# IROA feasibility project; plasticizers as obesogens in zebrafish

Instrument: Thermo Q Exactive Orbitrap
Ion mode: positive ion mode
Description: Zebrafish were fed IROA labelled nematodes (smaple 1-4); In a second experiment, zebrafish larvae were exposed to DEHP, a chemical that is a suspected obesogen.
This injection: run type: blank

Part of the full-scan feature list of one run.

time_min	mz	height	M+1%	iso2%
10.63	81.540	2.0e4	-	-
10.64	469.109	2.2e4	-	-
10.64	311.145	2.0e4	-	-
10.64	249.145	5.4e4	17	-
10.65	209.153	9.8e4	15	-
10.65	102.008	8.3e4	-	-
10.65	83.517	7.1e4	-	-
10.65	153.091	4.5e4	-	-
10.65	81.014	2.4e4	-	-
10.65	158.040	2.4e4	-	-
10.66	73.532	6.8e4	-	-
10.66	135.080	1.9e4	-	-
10.66	83.517	6.8e4	-	-
10.66	239.164	1.7e4	-	-
10.67	90.507	6.3e4	-	-
10.67	155.143	4.8e4	-	-
10.67	157.045	1.7e4	-	-
10.68	83.517	6.9e4	-	-
10.68	601.186	5.2e4	30	-
10.68	115.075	2.8e4	-	-
10.69	99.014	5.8e4	-	-
10.69	215.127	3.5e4	-	-
10.70	73.532	6.6e4	-	-
10.70	123.080	5.4e4	-	-
10.70	211.132	2.7e4	-	-
10.70	174.994	1.9e4	-	-
10.70	99.505	1.7e4	-	-
10.70	237.147	1.6e4	-	-
10.70	98.984	1.3e5	-	-
10.70	102.006	9.7e4	-	-
10.70	90.504	7.2e4	-	-
10.70	77.999	3.8e4	-	-
10.70	181.122	3.0e4	-	-
10.70	227.126	1.7e4	-	-
10.71	111.522	8.0e4	-	-
10.71	214.180	3.3e4	-	-
10.71	90.550	6.7e4	-	-
10.71	167.070	6.6e4	-	-
10.71	178.112	6.4e4	-	-
10.72	236.161	4.3e4	-	-
10.72	183.117	3.0e4	-	-
10.72	114.017	4.4e4	-	-
10.72	146.499	1.7e4	-	-
10.73	90.548	7.3e4	-	-
10.73	327.140	2.5e4	-	-
10.73	199.180	2.1e4	-	-
10.73	245.164	5.1e4	18	-
10.74	210.185	3.4e4	-	-
10.74	139.075	1.8e4	-	-
10.74	250.177	1.6e4	-	-
10.74	563.376	2.4e4	-	-
10.75	541.395	3.2e4	33	-
10.75	559.423	3.1e4	13	-
10.75	73.532	6.9e4	-	-
10.76	558.418	9.2e4	-	-
10.76	201.148	3.4e4	-	-
10.76	118.047	1.9e4	-	-
10.76	183.138	2.0e4	-	-
10.77	82.519	2.5e4	-	-
10.77	227.163	6.5e4	-	-
10.78	73.532	6.0e4	-	-
10.78	89.008	1.7e4	-	-
10.79	83.517	6.5e4	-	-
10.79	261.109	2.2e4	-	-
10.79	85.076	1.8e4	-	-
10.79	235.130	1.7e4	-	-
10.79	83.037	4.9e4	-	-
10.79	265.177	1.8e4	-	-
10.80	83.517	6.6e4	-	-
10.80	109.065	3.5e4	-	-
10.81	151.112	5.2e4	-	-
10.81	92.024	2.4e4	-	-
10.81	327.141	6.2e4	15	-
10.83	223.169	3.3e4	-	-
10.84	83.517	6.6e4	-	-
10.84	102.509	4.0e4	-	-
10.84	209.154	2.3e4	-	-
10.84	195.137	1.8e4	-	-
10.85	99.014	5.6e4	-	-
10.85	241.143	1.7e4	-	-
10.85	73.532	6.5e4	-	-
10.86	90.506	6.4e4	-	-
10.86	427.101	1.7e4	-	-
10.86	102.062	8.1e4	-	-
10.88	90.521	4.9e4	-	-
10.88	141.127	2.2e4	-	-
10.88	263.162	5.2e4	-	-
10.88	123.116	3.2e4	-	-
10.89	109.022	8.2e4	-	-
10.89	83.517	6.5e4	-	-
10.89	90.507	6.2e4	-	-
10.89	224.146	2.0e4	-	-
10.89	199.133	1.7e4	-	-
10.89	91.528	2.5e4	-	-
10.90	207.136	4.1e4	-	-
10.90	167.143	2.4e4	-	-
10.90	251.162	2.0e4	-	-
10.90	100.011	1.9e4	-	-
10.90	100.533	1.6e4	-	-
10.90	181.122	2.4e4	-	-
10.91	467.092	3.4e4	25	-
10.91	73.532	6.7e4	-	-
10.92	89.507	1.4e5	-	-
10.92	171.138	4.4e4	-	-
10.92	83.037	4.4e4	-	-
10.92	99.014	4.9e4	-	-
10.92	249.206	2.5e4	-	-
10.92	267.192	1.7e4	-	-
10.93	341.157	1.9e4	-	-
10.94	73.532	6.6e4	-	-
10.94	83.517	6.3e4	-	-
10.94	239.127	3.8e4	-	-
10.94	195.137	2.7e4	-	-
10.94	279.194	1.6e4	-	-
10.95	163.075	5.1e4	-	-
10.95	90.550	4.6e4	-	-
10.95	90.503	6.1e4	-	-
10.95	185.627	5.4e4	-	-
10.95	133.101	2.9e4	-	-
10.95	81.501	1.8e4	-	-
10.96	151.005	1.8e4	-	-
10.96	163.111	7.4e4	-	-
10.96	81.014	2.2e4	-	-
10.96	185.100	2.1e4	-	-
10.96	108.536	2.1e4	-	-
10.96	197.625	2.0e4	-	-
10.96	121.101	2.0e4	-	-
10.97	185.153	7.6e4	12	-
10.97	348.275	5.9e4	17	-
10.97	165.128	2.6e4	-	-
10.97	99.557	2.1e4	-	-
10.97	410.221	1.9e4	-	-
10.97	213.600	1.7e4	-	-
10.97	369.193	1.6e4	-	-
10.97	207.136	5.4e4	-	-
10.97	139.111	5.4e4	-	-
10.97	167.143	3.7e4	-	-
10.97	277.215	2.2e4	-	-
10.98	113.059	2.0e4	-	-
10.98	90.506	6.0e4	-	-
10.99	143.106	4.7e4	-	-
10.99	100.533	1.8e4	-	-
10.99	366.283	9.4e4	28	-
10.99	349.257	5.1e4	25	-
10.99	125.096	3.0e4	-	-
10.99	235.130	2.4e4	-	-
10.99	83.517	7.0e4	-	-
10.99	73.532	5.7e4	-	-
11.00	371.239	6.8e4	22	-
11.00	213.148	4.4e4	-	-
11.00	70.514	3.9e4	-	-
11.00	83.038	3.2e4	-	-
11.00	82.518	2.3e4	-	-
11.01	231.158	6.1e4	15	-
11.01	221.073	3.4e4	-	-
11.01	253.105	3.2e4	-	-
11.01	176.083	2.8e4	-	-
11.01	112.520	3.1e4	-	-
11.02	73.532	7.1e4	-	-
11.02	387.274	6.1e4	23	-
11.02	91.505	2.5e4	-	-
11.03	166.112	5.6e4	-	-
11.04	167.107	1.7e4	-	-
11.04	200.073	3.4e4	-	-
11.05	341.157	3.0e4	-	-
11.05	290.269	1.9e4	-	-
11.06	239.127	8.4e4	16	-
11.06	163.075	4.9e4	-	-
11.07	73.532	6.1e4	-	-
11.07	153.091	1.9e4	-	-
11.07	163.039	5.6e4	-	-
11.07	99.014	4.8e4	-	-
11.07	74.096	4.7e4	-	-
11.08	82.019	3.3e4	-	-
11.08	195.065	2.4e4	-	-
11.08	544.346	2.2e4	-	-
11.08	327.141	1.3e5	17	-
11.08	84.064	6.9e4	-	-
11.08	348.274	5.8e4	26	-
11.08	286.958	4.2e4	-	-
11.08	197.625	2.5e4	-	-
11.08	108.518	1.9e4	-	-
11.08	214.619	1.8e4	-	-
11.08	369.194	1.8e4	-	-
11.09	284.961	4.4e4	-	-
11.09	211.133	2.3e4	-	-
11.09	322.186	2.2e4	-	-
11.09	343.114	1.7e4	-	-
11.09	111.080	1.7e4	-	-
11.10	90.507	6.8e4	-	-
11.10	385.183	3.4e4	-	-
11.10	387.274	6.8e4	-	-
11.10	73.532	5.6e4	-	-
11.10	207.136	1.9e4	-	-
11.10	113.096	1.8e4	-	-
11.11	192.138	1.1e5	13	-
11.11	222.120	7.7e4	33	-
11.11	83.037	4.0e4	-	-
11.11	146.583	1.7e4	-	-
11.11	213.185	4.8e4	-	-
